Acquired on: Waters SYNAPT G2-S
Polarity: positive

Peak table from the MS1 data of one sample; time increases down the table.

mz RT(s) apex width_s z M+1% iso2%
733.548 729 4.8e2 6 - - -
812.586 729 4.2e2 9 - - -
649.479 730 1.4e3 21 - - -
930.720 730 1.2e3 14 - - -
667.454 730 8.0e2 8 - - -
703.548 730 7.3e2 20 - - -
908.705 730 4.4e2 54 - - -
633.505 731 6.4e2 18 - - -
326.377 731 5.9e2 10 - - -
871.653 731 4.4e2 26 - - -
952.730 731 4.3e2 20 - - -
187.145 731 4.0e2 14 - - -
686.554 731 4.0e2 14 - - -
759.507 731 3.9e2 16 - - -
629.554 731 3.8e2 20 - - -
600.432 732 1.8e3 43 - - -
539.355 732 5.6e2 63 - - -
335.168 733 6.6e2 70 - - -
814.584 733 6.4e2 11 - - -
414.269 733 4.4e2 32 - - -
726.536 734 7.1e2 14 - - -
628.551 734 7.0e2 23 - - -
871.183 734 5.2e2 4 - - -
512.414 734 5.0e2 72 - - -
816.607 734 4.6e2 8 - - -
714.586 734 4.3e2 22 - - -
691.495 735 9.0e2 14 - - -
650.483 735 5.4e2 29 - - -
577.437 735 4.9e2 33 - - -
851.251 735 4.5e2 4 - - -
777.544 735 4.1e2 7 - - -
539.383 736 1.2e3 7 1 51 -
523.414 736 8.5e2 5 1 34 -
536.614 736 6.4e2 13 - - -
512.380 736 4.4e2 55 - - -
645.465 736 4.0e2 7 - - -
600.469 737 4.1e2 39 - - -
312.363 737 4.1e2 38 - - -
732.585 737 4.0e2 7 - - -
505.183 738 1.1e3 57 - - -
720.526 738 7.2e2 37 - - -
770.561 738 6.1e2 56 - - -
864.680 738 5.9e2 25 - - -
689.466 738 4.1e2 6 - - -
717.601 739 4.4e2 61 - - -
929.721 740 2.0e3 59 - - -
698.592 740 6.0e2 23 - - -
782.576 740 5.5e2 33 - - -
633.512 740 4.7e2 20 - - -
773.567 740 4.3e2 19 - - -
578.339 740 4.1e2 57 - - -
556.442 740 3.9e2 50 - - -
790.570 740 3.9e2 38 - - -
536.165 741 5.8e3 5 1 42 35
719.523 741 1.2e3 27 - - -
689.479 741 1.2e3 11 1 35 -
506.317 741 8.7e2 69 - - -
503.108 741 8.3e2 5 - - -
281.051 741 7.5e2 5 - - -
539.162 741 6.2e2 5 - - -
415.037 741 5.9e2 5 - - -
831.643 741 5.1e2 52 - - -
661.535 741 4.4e2 21 - - -
733.538 742 9.6e2 35 - - -
909.803 742 5.8e2 10 - - -
334.338 742 4.1e2 36 - - -
451.174 742 3.9e2 12 - - -
598.628 744 4.9e3 12 1 45 -
717.506 744 1.1e3 18 1 42 51
705.505 744 1.0e3 80 - - -
712.608 744 4.3e2 17 - - -
762.566 744 3.9e2 16 1 74 -
552.634 745 6.8e2 27 - - -
696.577 745 5.8e2 12 - - -
731.517 745 5.2e2 36 - - -
709.414 745 4.4e2 62 - - -
610.186 745 4.2e2 9 - - -
783.591 746 8.0e2 11 - - -
430.389 746 6.0e2 49 - - -
490.212 746 4.4e2 26 - - -
635.495 746 4.0e2 31 - - -
575.101 746 3.8e2 44 - - -
509.327 747 1.4e3 6 - - -
691.493 747 7.3e2 7 1 44 -
717.560 747 5.5e2 38 - - -
705.543 747 4.4e2 58 - - -
710.596 747 4.1e2 6 - - -
745.537 748 5.8e2 53 - - -
776.528 748 5.3e2 5 - - -
701.533 748 4.7e2 31 - - -
689.492 749 7.6e2 19 - - -
748.556 749 5.8e2 27 - - -
230.248 750 1.4e3 199 - - -
689.524 750 4.8e2 5 - - -
726.622 750 3.9e2 33 - - -
700.571 751 6.6e2 16 - - -
628.667 751 4.4e2 18 - - -
363.312 751 3.9e2 21 - - -
423.221 751 3.9e2 66 - - -
556.409 752 9.2e2 12 - - -
593.418 752 7.1e2 38 1 49 -
638.483 752 6.2e2 16 - - -
734.546 752 5.8e2 6 - - -
656.582 752 5.8e2 25 - - -
667.455 752 5.6e2 7 - - -
743.518 752 5.3e2 20 - - -
678.512 752 4.3e2 38 - - -
535.469 752 3.9e2 7 - - -
1128.840 752 3.8e2 8 - - -
177.112 753 4.9e2 50 - - -
760.559 753 4.1e2 11 - - -
335.126 753 4.0e2 14 - - -
675.514 753 4.0e2 22 - - -
816.584 753 3.9e2 16 - - -
482.405 753 3.9e2 83 - - -
747.550 754 8.1e2 14 - - -
914.747 754 5.9e2 20 - - -
743.527 754 5.5e2 11 - - -
1052.812 754 5.4e2 6 1 91 -
626.659 755 3.0e3 20 1 57 -
733.507 755 5.5e2 25 - - -
727.544 755 4.7e2 48 - - -
702.538 755 4.5e2 29 - - -
827.625 755 4.2e2 27 - - -
781.094 756 9.1e2 11 2 89 -
361.366 756 8.6e2 118 - - -
820.634 756 5.5e2 11 - - -
402.358 756 5.5e2 38 - - -
173.078 756 5.2e2 29 - - -
614.485 756 4.6e2 27 - - -
716.488 756 4.4e2 9 - - -
1084.811 757 8.0e2 7 - - -
745.545 757 6.1e2 13 1 54 -
570.458 757 4.9e2 52 - - -
194.119 757 4.1e2 10 - - -
782.601 758 7.7e2 20 - - -
645.460 758 7.5e2 37 - - -
689.533 758 4.4e2 20 - - -
304.300 760 1.0e3 66 - - -
732.505 760 1.0e3 17 - - -
913.746 760 8.5e2 49 - - -
715.491 760 6.3e2 13 - - -
733.521 760 6.2e2 30 - - -
759.555 760 5.8e2 33 - - -
870.643 760 5.5e2 34 - - -
694.557 760 4.7e2 32 - - -
1052.823 760 4.6e2 10 - - -
705.492 760 4.5e2 15 - - -
615.387 760 4.4e2 18 - - -
230.140 760 4.1e2 21 - - -
494.565 761 2.5e3 11 1 34 -
780.592 761 9.7e2 15 - - -
677.512 761 7.6e2 54 - - -
813.608 761 5.1e2 12 - - -
700.520 761 4.5e2 26 - - -
577.205 761 4.1e2 20 - - -
727.536 761 4.0e2 15 - - -
728.605 761 4.0e2 30 - - -
606.471 761 3.9e2 13 - - -
494.567 762 2.6e3 11 1 33 -
930.724 762 1.2e3 57 - - -
1084.799 762 4.8e2 12 1 61 -
658.511 763 5.0e2 26 1 56 -
908.702 763 5.0e2 15 - - -
958.753 763 4.8e2 71 - - -
776.578 763 4.7e2 19 - - -
1040.783 764 1.2e3 11 1 59 29
557.408 764 4.6e2 10 - - -
678.480 764 4.1e2 10 - - -
726.537 765 7.0e2 37 - - -
395.207 765 7.0e2 28 - - -
792.673 765 5.0e2 20 - - -
705.537 765 4.8e2 23 - - -
971.733 765 4.6e2 11 1 64 -
621.454 765 4.0e2 21 - - -
790.580 765 3.9e2 12 - - -
236.169 765 3.8e2 12 - - -
509.324 766 1.8e3 29 - - -
970.740 766 9.2e2 19 1 56 32
747.555 766 6.9e2 17 - - -
734.541 766 5.8e2 22 - - -
1014.770 766 4.1e2 19 - - -
760.604 766 4.1e2 23 - - -
957.753 767 7.6e2 48 - - -
759.589 767 5.8e2 23 - - -
523.472 767 5.1e2 23 - - -
734.577 767 4.7e2 40 - - -
368.425 767 3.8e2 19 - - -
926.716 768 1.2e3 14 - - -
269.100 768 1.0e3 51 - - -
776.538 768 6.4e2 30 - - -
661.545 768 4.7e2 8 - - -
488.395 768 4.5e2 21 - - -
788.576 768 4.4e2 21 - - -
815.612 768 4.0e2 15 - - -
820.653 768 3.9e2 49 - - -
575.101 768 3.9e2 13 - - -
683.509 768 3.9e2 54 - - -
814.593 769 7.4e2 26 - - -
826.624 769 7.4e2 21 1 70 -
